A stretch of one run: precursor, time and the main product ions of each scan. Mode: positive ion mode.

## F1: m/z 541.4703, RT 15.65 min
-----
* 92.018=2
* 97.100=2
* 125.098=2
* 186.181=2
* 207.209=2
* 208.266=2
* 209.889=2
* 243.233=3
* 272.320=2
* 299.257=100
* 300.175=2
* 300.260=21
* 301.261=3
* 479.469=2
* 521.254=3
* 523.467=39
* 524.470=14
* 525.472=7
-----

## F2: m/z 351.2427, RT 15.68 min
-----
* 136.865=8
* 169.045=7
* 207.025=7
* 218.077=6
* 241.287=8
* 262.092=8
* 287.103=6
* 304.258=4
* 305.920=6
* 309.674=7
* 325.981=7
* 329.375=7
* 333.266=6
* 348.720=7
* 348.932=6
* 349.180=100
* 349.245=7
-----

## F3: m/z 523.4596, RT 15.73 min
-----
* 95.084=60
* 111.115=64
* 151.151=100
* 195.102=76
* 248.027=64
* 272.909=78
* 287.771=66
* 297.231=60
* 321.865=76
* 357.254=63
* 404.174=76
* 411.868=84
* 417.750=82
* 427.834=64
* 493.699=64
* 513.805=72
* 521.221=94
* 521.325=95
-----

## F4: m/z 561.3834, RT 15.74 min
-----
* 109.098=20
* 112.116=18
* 124.931=15
* 151.149=15
* 226.945=16
* 243.239=17
* 253.043=25
* 297.972=26
* 299.257=100
* 300.256=21
* 314.978=20
* 316.793=16
* 363.128=21
* 382.328=17
* 392.321=16
* 451.821=16
* 517.268=25
* 559.366=19
-----

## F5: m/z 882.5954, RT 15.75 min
-----
* 165.020=7
* 283.017=9
* 297.159=7
* 299.258=17
* 305.155=7
* 322.262=7
* 327.269=7
* 346.235=8
* 406.120=7
* 523.467=9
* 550.486=6
* 553.483=6
* 577.986=7
* 597.085=15
* 597.567=6
* 598.106=11
* 645.342=100
* 646.348=8
-----

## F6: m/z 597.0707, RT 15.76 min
-----
* 105.069=67
* 185.119=92
* 218.977=92
* 252.106=69
* 265.957=77
* 309.173=81
* 310.308=100
* 348.839=85
* 389.338=88
* 459.208=100
* 494.672=77
* 504.321=86
* 549.454=75
* 551.242=79
* 576.128=88
* 577.089=81
* 594.283=67
-----

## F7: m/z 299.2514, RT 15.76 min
-----
* 97.100=35
* 109.105=45
* 149.137=32
* 149.862=36
* 153.162=42
* 175.026=36
* 207.219=34
* 225.215=32
* 243.232=30
* 259.168=38
* 261.236=35
* 270.697=35
* 297.242=100
-----

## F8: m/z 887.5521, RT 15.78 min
-----
* 299.259=4
* 300.260=5
* 347.109=4
* 405.148=5
* 556.855=4
* 597.076=5
* 598.092=8
* 645.343=100
* 646.349=36
* 647.355=14
* 650.310=4
* 661.320=4
* 845.061=5
* 872.792=5
* 882.066=4
* 883.957=4
* 884.975=5
* 885.231=4
-----

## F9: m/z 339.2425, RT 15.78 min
-----
* 97.067=57
* 107.094=48
* 119.088=47
* 125.127=49
* 130.125=51
* 141.157=56
* 156.135=48
* 161.128=45
* 169.030=57
* 176.848=50
* 212.197=58
* 215.942=47
* 226.211=58
* 239.155=61
* 285.103=65
* 303.318=48
* 320.311=45
* 337.156=100
-----

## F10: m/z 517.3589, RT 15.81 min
-----
* 100.006=71
* 117.033=97
* 145.059=63
* 206.032=76
* 225.039=83
* 243.922=69
* 283.066=100
* 326.308=76
* 340.418=81
* 353.909=69
* 403.305=78
* 422.089=93
* 434.326=73
* 469.286=64
* 510.116=75
* 515.326=88
* 515.366=73
* 515.435=75
-----

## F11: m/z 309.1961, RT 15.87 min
-----
* 48.028=60
* 57.975=47
* 72.912=45
* 111.071=57
* 117.093=50
* 149.018=68
* 162.199=44
* 181.086=39
* 186.059=40
* 196.173=46
* 203.071=38
* 213.216=45
* 215.930=49
* 221.151=100
* 238.027=39
* 266.167=49
* 284.294=69
* 307.166=47
-----

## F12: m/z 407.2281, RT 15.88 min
-----
* 126.001=7
* 224.090=6
* 239.149=6
* 293.130=6
* 295.130=8
* 296.142=5
* 309.203=35
* 309.701=8
* 311.213=6
* 311.266=6
* 337.136=6
* 339.250=100
* 339.898=5
* 340.252=26
* 341.259=6
* 404.296=6
* 405.109=6
* 405.261=15
-----

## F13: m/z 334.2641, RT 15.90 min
-----
* 96.128=64
* 101.882=49
* 186.097=54
* 194.863=48
* 225.218=46
* 231.292=56
* 233.191=47
* 236.152=78
* 236.240=40
* 243.239=46
* 299.259=100
* 319.306=39
* 332.333=63
-----

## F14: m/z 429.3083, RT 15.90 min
-----
* 127.074=65
* 129.101=51
* 169.066=100
* 205.013=59
* 226.949=69
* 262.979=63
* 270.151=80
* 287.211=70
* 295.145=51
* 311.298=80
* 328.303=55
* 329.256=61
* 348.940=66
* 385.190=89
* 392.119=55
* 408.949=54
* 426.489=66
* 427.159=58
-----

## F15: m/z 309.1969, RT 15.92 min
-----
* 101.132=4
* 105.069=5
* 111.115=5
* 161.178=6
* 177.009=6
* 237.223=5
* 257.890=5
* 269.277=5
* 284.284=10
* 287.261=4
* 293.208=6
* 307.151=9
* 309.200=100
-----

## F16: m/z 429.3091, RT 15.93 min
-----
* 153.966=6
* 158.966=7
* 173.072=6
* 202.249=5
* 204.025=5
* 226.953=6
* 238.285=7
* 240.126=5
* 244.830=5
* 284.092=7
* 360.348=5
* 362.911=5
* 372.414=5
* 397.910=6
* 425.933=5
* 426.206=5
* 426.726=6
* 429.314=100
-----

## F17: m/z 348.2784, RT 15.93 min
-----
* 111.117=46
* 123.117=35
* 155.988=37
* 170.102=37
* 184.988=37
* 185.823=34
* 219.214=42
* 233.121=100
* 238.217=57
* 239.934=37
* 241.020=72
* 243.012=39
* 283.197=47
* 296.112=33
* 306.909=34
* 309.202=77
* 333.280=32
* 346.178=44
-----

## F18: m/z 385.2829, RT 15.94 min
-----
* 99.873=65
* 193.157=73
* 194.171=82
* 221.150=61
* 235.234=71
* 266.996=71
* 273.066=66
* 291.231=56
* 302.244=100
* 314.162=66
* 330.832=63
* 340.396=77
* 342.227=89
* 345.164=60
* 353.737=60
* 371.205=73
* 383.250=61
* 383.285=69
-----

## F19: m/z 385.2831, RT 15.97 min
-----
* 154.909=47
* 158.056=41
* 159.116=47
* 183.118=72
* 187.099=59
* 212.772=49
* 226.035=51
* 237.221=46
* 272.101=49
* 278.744=51
* 286.120=53
* 291.219=44
* 292.202=55
* 337.916=54
* 348.290=49
* 373.419=42
* 383.280=100
-----

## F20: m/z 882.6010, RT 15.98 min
-----
* 201.075=8
* 226.933=8
* 299.260=27
* 300.338=11
* 362.924=10
* 386.857=9
* 523.479=11
* 550.142=10
* 606.780=14
* 622.715=9
* 644.827=9
* 645.346=100
* 645.428=10
* 646.355=24
* 725.505=11
* 864.886=9
* 873.501=9
* 880.462=12
-----

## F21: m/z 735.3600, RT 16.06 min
-----
* 252.088=53
* 339.285=69
* 339.410=61
* 376.961=68
* 389.224=68
* 407.236=55
* 421.146=56
* 437.189=62
* 456.362=59
* 474.883=55
* 500.399=100
* 509.146=61
* 541.978=77
* 580.252=77
* 625.224=60
* 638.317=54
* 715.890=68
* 732.651=67
-----

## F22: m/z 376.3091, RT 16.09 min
-----
* 86.946=45
* 98.986=37
* 121.055=35
* 123.124=39
* 137.056=39
* 139.140=54
* 159.076=35
* 198.060=43
* 253.119=34
* 257.124=34
* 282.163=37
* 289.269=36
* 299.252=100
* 301.273=32
* 311.252=35
* 315.162=42
* 317.176=37
* 374.307=44
-----

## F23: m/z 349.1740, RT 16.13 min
-----
* 122.058=87
* 208.207=64
* 219.039=64
* 232.138=78
* 244.999=62
* 264.308=68
* 275.262=65
* 283.878=100
* 291.236=59
* 310.214=73
* 313.257=56
* 330.239=70
* 332.250=68
* 340.302=86
-----

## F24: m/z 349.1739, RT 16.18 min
-----
* 69.949=72
* 174.995=55
* 261.938=60
* 300.714=75
* 309.202=52
* 311.829=66
* 335.297=68
* 347.142=100
* 347.197=38
-----

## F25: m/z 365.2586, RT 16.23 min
-----
* 193.100=100
* 219.213=67
* 226.945=67
* 301.146=93
* 323.127=72
* 345.798=79
* 363.174=65
* 363.235=65
* 363.290=54
-----

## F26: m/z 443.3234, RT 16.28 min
-----
* 129.982=53
* 156.073=48
* 158.960=66
* 166.134=47
* 202.089=48
* 271.914=57
* 283.114=69
* 311.871=62
* 336.150=45
* 387.240=45
* 391.356=52
* 429.083=51
* 440.763=73
* 441.234=57
* 441.295=100
* 441.371=35
-----

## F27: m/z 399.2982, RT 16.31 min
-----
* 133.084=62
* 141.011=57
* 162.085=43
* 163.082=53
* 167.067=44
* 174.059=51
* 174.091=83
* 175.097=47
* 239.082=57
* 300.262=58
* 302.141=49
* 329.238=44
* 372.857=63
* 376.146=81
* 379.295=63
* 397.286=100
* 397.387=49
-----

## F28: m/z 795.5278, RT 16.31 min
-----
* 226.952=100
* 269.857=82
* 287.204=80
* 300.079=80
* 317.222=84
* 323.102=86
* 441.290=76
* 455.310=80
* 469.925=88
* 475.182=96
* 522.036=80
* 523.260=84
* 528.921=76
* 536.229=100
* 581.273=76
* 658.462=78
* 723.676=90
* 783.673=82
-----

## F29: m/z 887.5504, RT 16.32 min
-----
* 90.977=17
* 225.230=17
* 328.250=16
* 332.958=16
* 363.083=18
* 467.112=20
* 498.908=17
* 537.354=19
* 546.920=22
* 595.278=17
* 645.349=100
* 646.348=58
* 647.173=18
* 647.363=29
* 649.550=17
* 766.826=17
* 810.754=22
* 854.975=18
-----

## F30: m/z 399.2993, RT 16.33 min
-----
* 101.022=76
* 118.971=89
* 259.941=71
* 266.955=100
* 279.096=73
* 301.138=46
* 305.183=57
* 357.205=59
* 360.244=73
* 376.169=62
* 381.321=65
* 396.214=62
* 397.285=98
* 397.313=87
-----

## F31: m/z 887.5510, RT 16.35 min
-----
* 184.897=15
* 221.183=16
* 226.946=29
* 226.969=18
* 242.752=18
* 279.096=18
* 299.259=29
* 300.259=17
* 304.144=17
* 421.157=23
* 645.342=100
* 646.346=37
* 666.290=21
* 751.340=16
* 795.210=16
* 816.523=16
* 819.335=17
* 885.970=16
-----

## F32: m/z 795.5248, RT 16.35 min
-----
* 209.055=70
* 228.959=100
* 230.932=80
* 231.171=83
* 238.934=67
* 245.105=72
* 263.228=69
* 288.288=67
* 342.225=70
* 353.166=65
* 416.198=70
* 421.149=72
* 439.866=87
* 455.001=72
* 455.319=65
* 523.470=72
* 616.502=70
* 725.418=80
-----

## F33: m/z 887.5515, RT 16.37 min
-----
* 226.947=17
* 285.176=18
* 286.197=18
* 299.258=27
* 373.237=18
* 374.296=16
* 421.150=23
* 472.899=16
* 502.834=20
* 541.140=17
* 542.326=17
* 548.364=21
* 587.341=16
* 645.346=100
* 741.465=17
* 751.067=18
* 819.357=17
* 883.150=16
-----

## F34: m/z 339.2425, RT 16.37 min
-----
* 108.898=61
* 139.112=61
* 167.041=61
* 211.198=59
* 221.109=83
* 238.080=68
* 241.164=70
* 281.162=68
* 287.900=100
* 292.127=64
* 298.138=75
* 301.144=41
* 301.204=81
* 309.275=70
* 337.118=64
-----

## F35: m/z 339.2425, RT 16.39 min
-----
* 114.864=43
* 132.990=48
* 155.172=55
* 164.129=62
* 193.119=57
* 199.030=48
* 210.765=74
* 241.099=58
* 243.280=64
* 269.252=49
* 273.181=100
* 274.174=42
* 291.820=45
* 301.128=43
* 321.319=50
* 334.387=51
* 337.133=36
* 337.161=35
-----

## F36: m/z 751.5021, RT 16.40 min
-----
* 146.914=82
* 225.777=92
* 255.191=82
* 270.275=88
* 285.176=100
* 336.074=96
* 362.920=82
* 421.150=76
* 425.270=76
* 485.188=90
* 614.127=94
* 615.508=92
* 681.096=80
* 719.923=76
* 720.468=86
* 733.067=94
* 747.988=78
* 748.511=82
-----

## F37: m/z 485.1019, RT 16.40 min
-----
* 120.082=68
* 143.125=70
* 180.975=51
* 192.846=67
* 223.760=100
* 235.932=61
* 239.156=63
* 337.148=63
* 357.104=53
* 381.737=59
* 421.097=62
* 434.331=51
* 441.294=68
* 445.906=50
* 454.962=54
* 466.381=57
* 482.446=61
* 483.357=95
-----

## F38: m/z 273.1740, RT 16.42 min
-----
* 70.905=20
* 79.110=19
* 86.872=28
* 98.105=24
* 104.969=19
* 122.102=26
* 177.083=22
* 218.859=20
* 229.214=71
* 230.218=100
* 230.252=29
* 231.216=19
* 232.228=20
* 235.207=21
* 248.226=15
* 271.206=16
* 271.277=21
-----

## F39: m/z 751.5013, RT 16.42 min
-----
* 109.029=60
* 184.880=94
* 211.102=64
* 237.116=52
* 261.132=61
* 273.173=98
* 291.235=66
* 300.965=53
* 311.259=52
* 335.079=100
* 358.127=54
* 406.204=98
* 413.230=52
* 518.340=53
* 523.385=95
* 568.184=52
* 747.567=64
* 749.553=54
-----

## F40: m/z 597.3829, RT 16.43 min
-----
* 156.999=61
* 158.996=68
* 181.113=61
* 183.206=73
* 224.138=67
* 225.095=65
* 273.180=100
* 349.170=84
* 359.326=57
* 372.245=78
* 384.139=59
* 397.250=73
* 410.266=63
* 411.269=84
* 412.261=98
* 505.443=62
* 555.362=64
* 595.301=70
-----

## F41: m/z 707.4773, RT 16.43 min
-----
* 76.035=6
* 200.045=5
* 226.959=4
* 325.284=4
* 365.265=100
* 365.418=5
* 366.265=26
* 367.266=4
* 374.283=5
* 390.174=5
* 393.300=5
* 399.190=5
* 458.965=4
* 537.556=5
* 604.001=4
* 626.927=5
* 651.767=5
* 654.051=5
-----

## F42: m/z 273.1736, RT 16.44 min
-----
* 100.078=8
* 108.925=9
* 112.118=8
* 123.113=9
* 133.096=10
* 144.870=11
* 149.132=10
* 182.794=13
* 188.167=8
* 197.769=8
* 211.143=8
* 212.217=11
* 228.215=9
* 229.215=12
* 230.217=100
* 245.124=8
* 248.227=19
* 250.954=10
-----

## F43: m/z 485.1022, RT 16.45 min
-----
* 109.106=53
* 123.089=67
* 140.067=55
* 167.919=57
* 273.179=54
* 300.917=66
* 301.050=55
* 302.037=65
* 311.308=59
* 317.119=61
* 333.139=56
* 371.762=62
* 421.231=56
* 441.300=84
* 472.781=61
* 482.250=62
* 482.799=74
* 483.381=100
-----

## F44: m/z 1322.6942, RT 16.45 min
-----
* 343.170=70
* 409.158=67
* 597.576=91
* 602.120=63
* 685.409=77
* 705.389=67
* 713.400=100
* 713.442=63
* 716.822=75
* 742.450=61
* 764.418=77
* 781.422=61
* 888.576=67
* 1224.649=82
* 1252.552=67
* 1292.146=79
* 1319.738=68
* 1320.789=75
-----

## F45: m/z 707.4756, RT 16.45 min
-----
* 208.103=3
* 236.148=3
* 287.707=4
* 293.993=4
* 298.787=3
* 327.816=3
* 353.180=3
* 363.249=3
* 365.137=4
* 365.265=100
* 365.399=3
* 366.270=30
* 367.273=7
* 368.269=4
* 381.146=3
* 500.911=4
* 523.159=3
* 563.166=3
-----

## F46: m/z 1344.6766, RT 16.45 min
-----
* 331.198=55
* 331.223=73
* 411.262=61
* 525.374=77
* 545.128=53
* 632.301=68
* 773.554=100
* 803.383=65
* 887.548=65
* 934.494=58
* 1002.515=56
* 1050.312=58
* 1101.738=61
* 1145.550=61
* 1156.551=68
* 1339.639=56
* 1340.520=67
* 1340.702=71
-----

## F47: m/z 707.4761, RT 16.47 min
-----
* 164.009=3
* 196.939=5
* 225.245=5
* 291.155=3
* 294.318=4
* 294.933=3
* 295.200=4
* 365.218=4
* 365.267=100
* 366.272=33
* 367.272=5
* 430.899=4
* 509.264=4
* 519.765=3
* 585.568=5
* 649.743=4
* 652.425=4
* 694.864=3
-----

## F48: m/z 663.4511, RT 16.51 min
-----
* 137.131=7
* 151.145=8
* 163.143=9
* 265.960=8
* 268.259=10
* 292.276=8
* 300.269=7
* 330.290=7
* 359.685=8
* 365.264=12
* 499.238=8
* 521.465=10
* 523.470=100
* 524.471=37
* 525.465=10
* 554.777=8
* 624.060=7
* 632.902=7
-----

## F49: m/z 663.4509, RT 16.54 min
-----
* 184.887=9
* 225.107=10
* 268.262=12
* 300.693=10
* 374.300=13
* 423.375=11
* 460.925=10
* 511.273=10
* 521.453=11
* 522.464=13
* 523.466=100
* 524.470=25
* 525.476=12
* 575.472=9
* 635.649=9
* 644.729=12
* 659.474=9
* 661.521=10
-----

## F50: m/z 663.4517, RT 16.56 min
-----
* 269.193=10
* 319.944=11
* 323.256=14
* 374.308=12
* 422.278=11
* 440.268=16
* 458.373=11
* 489.533=11
* 515.549=11
* 521.446=11
* 523.469=100
* 524.480=34
* 525.481=28
* 528.161=10
* 533.596=10
* 659.429=13
* 660.503=12
* 661.313=11
-----

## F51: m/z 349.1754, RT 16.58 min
-----
* 64.922=40
* 127.067=29
* 135.115=33
* 153.169=40
* 169.123=31
* 196.941=31
* 237.190=36
* 258.764=35
* 261.023=34
* 265.214=46
* 289.039=40
* 301.200=29
* 305.155=39
* 331.166=35
* 334.321=34
* 335.291=100
* 336.292=48
* 347.222=82
-----

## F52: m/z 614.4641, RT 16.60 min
-----
* 107.891=25
* 182.179=33
* 226.948=27
* 273.180=100
* 274.186=48
* 278.189=30
* 303.953=27
* 348.230=28
* 360.308=30
* 365.259=75
* 365.265=56
* 416.234=29
* 435.189=25
* 579.465=25
* 588.329=26
* 597.421=26
* 612.425=27
* 614.468=46
-----

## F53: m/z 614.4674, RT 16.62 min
-----
* 249.022=14
* 273.181=100
* 274.181=16
* 292.184=17
* 332.914=18
* 343.238=15
* 377.335=15
* 409.150=29
* 435.393=14
* 462.725=14
* 464.285=21
* 479.169=14
* 545.295=18
* 548.041=16
* 568.070=21
* 591.341=18
* 596.400=15
* 612.541=22
-----

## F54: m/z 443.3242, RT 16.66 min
-----
* 142.173=46
* 210.129=43
* 264.119=53
* 266.931=46
* 306.874=53
* 430.737=50
* 441.298=100
-----

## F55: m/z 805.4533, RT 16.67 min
-----
* 106.948=9
* 226.946=13
* 239.125=13
* 311.252=8
* 337.139=8
* 362.930=7
* 405.231=14
* 406.229=7
* 409.211=8
* 413.311=7
* 423.226=22
* 435.326=7
* 589.361=9
* 604.329=7
* 607.341=8
* 780.777=7
* 801.490=8
* 805.464=100
-----

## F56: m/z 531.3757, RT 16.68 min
-----
* 152.004=52
* 191.061=56
* 226.960=100
* 340.808=59
* 352.025=52
* 365.087=52
* 383.984=58
* 385.460=51
* 411.480=52
* 433.294=53
* 476.971=59
* 488.912=65
* 516.199=56
* 517.498=52
* 524.339=54
* 526.451=55
* 529.067=52
* 529.447=55
-----

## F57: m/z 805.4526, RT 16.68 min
-----
* 93.088=37
* 158.957=27
* 225.107=29
* 226.956=38
* 239.125=36
* 299.190=31
* 405.233=48
* 409.230=30
* 423.230=100
* 476.406=45
* 488.234=32
* 589.330=45
* 607.350=31
* 621.361=62
* 622.365=54
* 666.916=28
* 737.129=29
* 802.500=42
-----

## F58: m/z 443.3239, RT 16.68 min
-----
* 158.968=7
* 238.974=6
* 260.891=7
* 308.883=6
* 323.163=6
* 346.416=6
* 355.300=7
* 374.287=6
* 375.305=7
* 379.238=9
* 412.300=7
* 415.779=6
* 422.335=6
* 435.123=6
* 437.347=9
* 441.210=6
* 441.296=6
* 443.330=100
-----

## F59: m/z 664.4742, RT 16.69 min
-----
* 95.083=11
* 109.096=9
* 151.146=10
* 197.979=9
* 243.109=9
* 245.158=9
* 294.946=9
* 299.261=14
* 312.222=9
* 320.043=11
* 353.289=9
* 363.238=10
* 383.127=10
* 440.265=8
* 521.454=28
* 523.472=100
* 524.477=38
* 664.465=20
-----

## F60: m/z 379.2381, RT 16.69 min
-----
* 118.920=51
* 131.088=46
* 160.951=37
* 163.107=48
* 195.121=100
* 211.149=46
* 212.119=39
* 213.123=41
* 225.122=39
* 236.115=43
* 247.241=39
* 263.195=45
* 282.705=45
* 313.274=41
* 330.206=41
* 376.223=53
* 377.191=58
* 377.316=45
-----

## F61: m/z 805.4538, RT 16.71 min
-----
* 173.083=15
* 239.119=18
* 311.195=14
* 379.253=20
* 396.209=16
* 405.224=44
* 406.223=24
* 423.234=100
* 459.101=16
* 545.346=14
* 589.331=32
* 590.328=18
* 591.354=22
* 607.345=14
* 621.352=82
* 622.354=26
* 734.498=14
* 803.450=23
-----

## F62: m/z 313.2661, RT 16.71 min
-----
* 96.088=7
* 137.133=7
* 142.012=6
* 142.073=5
* 156.859=6
* 193.988=9
* 207.096=6
* 225.035=7
* 229.144=5
* 239.229=8
* 247.103=8
* 259.209=9
* 267.898=6
* 295.256=5
* 309.884=6
* 310.020=7
* 311.196=13
* 311.251=100
-----

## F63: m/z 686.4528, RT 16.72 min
-----
* 164.006=3
* 234.152=3
* 236.730=3
* 237.216=3
* 285.927=3
* 288.937=3
* 336.807=3
* 352.742=4
* 353.264=100
* 354.269=30
* 355.273=5
* 360.234=3
* 379.247=3
* 507.189=3
* 547.504=3
* 549.480=13
* 550.477=4
* 686.462=7
-----

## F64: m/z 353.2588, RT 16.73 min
-----
* 45.036=66
* 83.023=62
* 88.928=62
* 147.827=79
* 181.025=63
* 194.932=78
* 204.094=75
* 218.997=63
* 245.049=82
* 267.162=72
* 275.288=79
* 276.157=74
* 309.705=78
* 317.754=88
* 325.912=72
* 333.095=68
* 348.203=78
* 351.274=100
-----

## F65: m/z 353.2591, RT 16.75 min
-----
* 87.005=97
* 91.917=92
* 115.839=77
* 135.052=88
* 158.902=79
* 179.073=100
* 181.199=79
* 197.156=77
* 205.127=88
* 251.134=85
* 263.247=92
* 268.974=84
* 278.979=85
* 289.970=85
* 310.217=77
* 320.139=98
* 322.068=80
* 351.182=79
-----

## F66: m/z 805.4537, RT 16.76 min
-----
* 116.960=12
* 164.111=11
* 207.093=9
* 226.939=10
* 326.265=10
* 405.226=24
* 421.229=10
* 422.249=18
* 458.991=9
* 473.118=9
* 477.279=9
* 479.343=10
* 539.237=9
* 603.366=18
* 642.835=9
* 749.492=9
* 789.382=11
* 803.455=100
-----

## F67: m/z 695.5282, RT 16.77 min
-----
* 172.225=5
* 225.003=5
* 256.709=5
* 299.192=9
* 353.263=34
* 354.269=8
* 359.242=6
* 360.252=5
* 361.252=7
* 364.772=4
* 365.263=100
* 366.268=30
* 367.145=5
* 367.181=10
* 367.243=100
* 368.248=28
* 531.877=5
* 693.457=6
-----

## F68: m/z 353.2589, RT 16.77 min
-----
* 91.928=53
* 115.963=56
* 163.150=55
* 170.966=60
* 174.098=60
* 191.234=61
* 201.020=56
* 207.795=55
* 211.042=55
* 249.194=59
* 284.931=56
* 308.707=67
* 312.148=93
* 314.159=65
* 315.236=57
* 327.196=67
* 350.650=55
* 351.187=100
-----

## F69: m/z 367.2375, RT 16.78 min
-----
* 154.812=27
* 158.963=21
* 176.977=17
* 180.041=27
* 251.203=24
* 272.813=22
* 298.030=24
* 299.191=36
* 309.201=22
* 316.000=18
* 317.679=27
* 344.071=23
* 348.326=17
* 351.289=25
* 351.950=20
* 364.946=18
* 365.266=100
* 365.361=18
-----

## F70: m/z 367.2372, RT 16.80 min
-----
* 128.081=31
* 129.953=27
* 192.053=30
* 226.226=24
* 233.039=29
* 240.022=34
* 285.240=27
* 299.196=100
* 300.196=37
* 305.719=33
* 307.222=43
* 309.198=24
* 311.179=24
* 360.081=31
* 365.135=44
* 365.236=27
* 365.268=67
* 365.339=32
-----

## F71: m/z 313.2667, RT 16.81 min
-----
* 95.073=8
* 135.115=6
* 197.086=7
* 226.043=8
* 228.739=6
* 240.163=6
* 277.827=7
* 285.137=5
* 297.245=6
* 311.121=13
* 311.257=100
-----

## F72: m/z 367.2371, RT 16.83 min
-----
* 156.132=31
* 249.767=34
* 252.881=37
* 261.938=33
* 283.114=30
* 299.194=99
* 300.193=30
* 324.320=29
* 347.651=31
* 365.165=27
* 365.266=100
-----

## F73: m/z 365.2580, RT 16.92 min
-----
* 114.100=22
* 122.064=19
* 181.041=15
* 226.955=23
* 227.218=24
* 249.795=20
* 277.220=16
* 291.939=16
* 299.193=100
* 300.210=20
* 303.821=15
* 317.063=19
* 317.375=19
* 331.050=16
* 341.029=17
* 348.119=18
* 353.281=16
* 363.244=21
-----

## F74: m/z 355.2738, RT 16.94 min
-----
* 170.995=9
* 242.077=6
* 255.090=6
* 261.899=5
* 266.142=6
* 290.160=7
* 312.159=10
* 313.148=6
* 315.272=6
* 323.693=6
* 324.689=8
* 337.137=8
* 340.853=7
* 351.290=7
* 351.895=6
* 353.211=6
* 353.265=100
* 353.315=15
-----

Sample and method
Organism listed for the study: Microbial and fungal isolates from lichen
MS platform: maXis
Study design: Microbial isolates (bacteria, fungi, cyanobacteria) were cultured from a Peltigera hymenina lichen on different agar media and extracted for LC-MS/MS. The data were co-networked with lichen scrape spectra to assign molecules to producer microbes.
Material: agar culture extract
Title: Lichen isolates
MassIVE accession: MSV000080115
